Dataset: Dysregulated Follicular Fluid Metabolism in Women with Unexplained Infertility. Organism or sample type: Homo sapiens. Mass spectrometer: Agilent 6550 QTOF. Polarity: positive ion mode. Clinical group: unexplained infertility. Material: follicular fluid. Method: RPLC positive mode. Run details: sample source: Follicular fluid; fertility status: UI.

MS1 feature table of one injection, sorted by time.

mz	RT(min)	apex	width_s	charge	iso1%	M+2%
331.1362	1.21	3.6e3	26	-	-	-
506.1948	1.21	3.6e3	37	-	-	-
252.1039	1.21	3.5e3	18	-	-	-
322.1440	1.21	3.1e3	19	-	-	-
255.0973	1.21	2.9e3	23	-	-	-
229.0638	1.21	2.9e3	15	-	-	-
403.1628	1.21	2.6e3	23	-	-	-
309.1014	1.21	2.6e3	22	-	-	-
200.0885	1.21	2.5e3	42	-	-	-
316.0975	1.21	2.4e3	18	-	-	-
220.0774	1.21	2.1e3	13	-	-	-
358.1418	1.21	2.1e3	26	-	-	-
285.1049	1.21	2.0e3	19	-	-	-
359.1390	1.21	1.7e3	23	-	-	-
220.0555	1.21	1.6e3	41	-	-	-
201.0722	1.21	1.5e3	20	-	-	-
126.0530	1.26	2.5e4	15	-	-	-
352.1593	1.26	2.1e4	11	-	-	-
136.0458	1.26	1.8e4	15	-	-	-
150.0743	1.26	9.8e3	32	-	-	-
303.1492	1.26	7.7e3	29	-	-	-
150.0550	1.26	7.5e3	25	-	-	-
360.1433	1.26	3.9e3	37	-	-	-
125.0679	1.26	2.6e3	45	-	-	-
134.0577	1.26	2.2e3	25	-	-	-
174.0728	1.26	2.1e3	53	-	-	-
147.1096	1.26	1.6e3	32	-	-	-
136.0620	1.32	2.2e4	260	-	-	-
129.0635	1.32	2.1e4	12	-	-	-
137.0435	1.32	1.1e4	27	-	-	-
205.0936	1.32	9.7e3	28	-	-	-
215.0982	1.32	5.2e3	22	-	-	-
198.0737	1.32	4.8e3	29	-	-	-
122.0573	1.32	2.8e3	35	-	-	-
155.9714	1.32	1.3e3	86	-	-	-
294.0902	1.32	1.0e3	36	-	-	-
269.1095	1.40	2.6e4	30	-	-	-
280.1346	1.40	2.6e4	16	-	-	-
276.1399	1.40	1.8e4	13	1	16	-
262.1243	1.40	1.5e4	23	-	-	-
